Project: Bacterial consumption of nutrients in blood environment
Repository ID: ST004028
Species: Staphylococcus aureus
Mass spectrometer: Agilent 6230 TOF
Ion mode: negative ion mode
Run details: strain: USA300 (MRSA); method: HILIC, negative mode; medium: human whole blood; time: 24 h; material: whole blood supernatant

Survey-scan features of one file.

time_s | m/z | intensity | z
52 | 252.735 | 2.6e4 | -
52 | 241.910 | 2.5e4 | -
52 | 220.770 | 2.4e4 | -
52 | 283.922 | 2.2e4 | -
52 | 243.908 | 2.1e4 | -
52 | 465.302 | 1.7e4 | -
52 | 314.852 | 1.1e4 | -
52 | 281.923 | 1.1e4 | -
52 | 534.251 | 1.1e4 | -
52 | 239.985 | 1.0e4 | -
52 | 303.763 | 9.8e3 | -
52 | 154.970 | 9.1e3 | -
52 | 385.063 | 8.4e3 | -
52 | 251.058 | 8.0e3 | -
53 | 779.403 | 2.8e4 | 1
53 | 200.958 | 2.6e4 | -
53 | 198.961 | 2.2e4 | -
53 | 170.942 | 1.9e4 | -
53 | 184.822 | 1.8e4 | -
53 | 174.903 | 1.8e4 | -
53 | 1055.896 | 1.8e4 | -
53 | 248.739 | 1.7e4 | -
53 | 326.919 | 1.6e4 | -
53 | 289.701 | 1.6e4 | -
53 | 233.932 | 1.6e4 | -
53 | 265.852 | 1.5e4 | -
53 | 201.997 | 1.5e4 | -
53 | 255.877 | 1.5e4 | -
53 | 267.849 | 1.4e4 | -
53 | 285.921 | 1.3e4 | -
53 | 735.453 | 1.3e4 | -
53 | 257.872 | 1.3e4 | -
53 | 255.989 | 1.1e4 | -
53 | 243.971 | 9.0e3 | -
53 | 645.472 | 8.0e3 | -
53 | 110.897 | 6.2e3 | -
54 | 617.444 | 2.1e4 | 1
54 | 94.924 | 1.8e4 | -
54 | 177.900 | 1.8e4 | -
54 | 328.917 | 1.3e4 | -
54 | 84.975 | 1.1e4 | -
54 | 165.895 | 1.1e4 | -
54 | 286.046 | 1.0e4 | -
54 | 163.897 | 9.6e3 | -
54 | 221.900 | 9.3e3 | -
54 | 108.901 | 6.9e3 | -
54 | 1057.896 | 6.9e3 | -
54 | 301.884 | 6.8e3 | -
55 | 244.045 | 2.7e4 | -
56 | 202.093 | 2.4e4 | -
56 | 259.936 | 1.4e4 | -
57 | 208.785 | 2.7e4 | -
57 | 240.882 | 1.8e4 | -
58 | 661.417 | 2.7e4 | -
59 | 498.320 | 2.3e4 | -
59 | 213.008 | 1.6e4 | -
60 | 641.395 | 3.4e4 | -
60 | 194.989 | 1.4e4 | -
61 | 258.018 | 2.7e4 | -
61 | 164.834 | 2.4e4 | -
61 | 385.218 | 2.1e4 | -
62 | 210.035 | 3.3e4 | -
63 | 133.951 | 3.1e4 | -
63 | 180.813 | 2.8e4 | -
63 | 112.936 | 2.2e4 | -
63 | 199.090 | 1.7e4 | -
63 | 105.959 | 1.7e4 | -
64 | 176.821 | 3.1e4 | -
64 | 282.063 | 2.1e4 | -
64 | 84.006 | 2.1e4 | -
65 | 101.023 | 2.1e4 | -
65 | 274.069 | 2.0e4 | -
65 | 647.333 | 1.7e4 | -
66 | 246.904 | 3.0e4 | -
66 | 244.907 | 2.7e4 | -
66 | 621.251 | 1.9e4 | -
66 | 73.029 | 1.8e4 | -
66 | 99.006 | 1.3e4 | -
66 | 506.159 | 1.2e4 | -
67 | 361.030 | 3.3e4 | -
67 | 389.072 | 1.5e4 | -
67 | 107.046 | 1.1e4 | -
68 | 139.014 | 3.2e4 | -
68 | 138.970 | 2.5e4 | -
68 | 130.993 | 1.4e4 | -
68 | 99.042 | 8.7e3 | -
69 | 144.031 | 2.4e4 | -
69 | 172.094 | 2.2e4 | -
69 | 646.258 | 2.1e4 | -
69 | 214.017 | 1.8e4 | -
69 | 432.987 | 1.6e4 | -
69 | 250.975 | 1.5e4 | -
69 | 430.987 | 1.4e4 | -
69 | 383.078 | 1.1e4 | -
70 | 164.834 | 3.2e4 | -
70 | 196.809 | 3.0e4 | -
70 | 376.071 | 2.9e4 | -
70 | 200.803 | 1.9e4 | -
70 | 108.900 | 1.9e4 | -
70 | 375.134 | 1.6e4 | -
70 | 110.898 | 1.5e4 | -
70 | 98.966 | 1.5e4 | -
70 | 229.108 | 1.4e4 | -
70 | 343.067 | 1.3e4 | -
70 | 142.048 | 1.1e4 | -
70 | 250.038 | 1.0e4 | -
70 | 176.895 | 8.9e3 | -
71 | 63.992 | 2.9e4 | -
71 | 246.056 | 2.5e4 | -
71 | 107.992 | 2.2e4 | -
71 | 62.987 | 2.1e4 | -
71 | 224.049 | 1.7e4 | -
71 | 84.975 | 1.7e4 | -
71 | 337.073 | 1.1e4 | -
71 | 426.150 | 1.1e4 | -
71 | 116.956 | 9.1e3 | -
71 | 169.832 | 8.4e3 | -
71 | 259.814 | 7.8e3 | -
71 | 595.476 | 7.3e3 | -
72 | 160.002 | 2.7e4 | -
72 | 406.117 | 2.6e4 | -
72 | 323.053 | 2.2e4 | -
72 | 247.043 | 2.1e4 | -
72 | 171.020 | 1.9e4 | -
72 | 329.140 | 1.5e4 | -
72 | 257.817 | 1.3e4 | -
72 | 225.049 | 1.2e4 | -
72 | 157.862 | 1.1e4 | -
72 | 230.061 | 1.0e4 | -
73 | 130.956 | 2.6e4 | -
73 | 130.048 | 2.5e4 | -
73 | 253.083 | 2.0e4 | -
73 | 401.080 | 1.7e4 | -
73 | 374.119 | 1.4e4 | -
73 | 351.084 | 1.3e4 | -
73 | 251.054 | 1.2e4 | -
73 | 332.086 | 1.1e4 | -
73 | 138.011 | 9.1e3 | -
73 | 371.075 | 8.4e3 | -
74 | 199.968 | 3.0e4 | -
74 | 362.064 | 2.8e4 | -
74 | 353.075 | 2.0e4 | -
74 | 311.076 | 1.8e4 | -
74 | 341.068 | 1.7e4 | -
74 | 325.083 | 1.7e4 | -
74 | 380.112 | 1.3e4 | -
74 | 352.100 | 1.3e4 | -
74 | 262.059 | 1.3e4 | -
74 | 267.988 | 1.2e4 | -
74 | 432.125 | 1.1e4 | -
74 | 373.082 | 9.6e3 | -
74 | 72.991 | 8.5e3 | -
75 | 499.205 | 2.9e4 | -
75 | 260.055 | 2.5e4 | -
75 | 338.106 | 2.1e4 | -
75 | 270.044 | 1.7e4 | -
75 | 500.223 | 1.6e4 | -
75 | 200.960 | 1.6e4 | -
75 | 514.246 | 1.4e4 | -
75 | 115.919 | 1.2e4 | -
75 | 168.979 | 1.2e4 | -
75 | 516.246 | 1.2e4 | -
75 | 270.965 | 1.1e4 | -
75 | 253.970 | 1.1e4 | -
75 | 474.282 | 9.8e3 | -
75 | 383.084 | 9.8e3 | -
75 | 733.289 | 8.1e3 | -
75 | 312.065 | 7.6e3 | -
75 | 425.140 | 7.5e3 | -
76 | 276.104 | 3.1e4 | -
76 | 254.967 | 3.0e4 | -
76 | 283.999 | 2.9e4 | -
76 | 327.082 | 2.5e4 | -
76 | 396.146 | 2.2e4 | -
76 | 355.093 | 2.1e4 | -
76 | 234.040 | 1.9e4 | -
76 | 530.271 | 1.9e4 | -
76 | 275.079 | 1.7e4 | -
76 | 489.221 | 1.6e4 | -
76 | 198.960 | 1.4e4 | -
76 | 528.253 | 1.4e4 | -
76 | 544.288 | 1.4e4 | -
76 | 368.148 | 1.2e4 | -
76 | 299.140 | 1.0e4 | -
76 | 515.231 | 9.6e3 | -
76 | 504.173 | 9.0e3 | -
76 | 310.077 | 8.5e3 | -
76 | 142.928 | 7.7e3 | -
76 | 540.107 | 6.8e3 | -
77 | 999.920 | 2.9e4 | -
77 | 1001.919 | 2.8e4 | -
77 | 461.215 | 2.6e4 | -
77 | 1057.896 | 1.2e4 | -
77 | 342.058 | 1.2e4 | -
77 | 541.239 | 1.1e4 | -
77 | 393.112 | 1.1e4 | -
77 | 539.246 | 1.1e4 | -
77 | 502.195 | 8.5e3 | -
77 | 1056.921 | 8.5e3 | -
77 | 521.201 | 8.3e3 | -
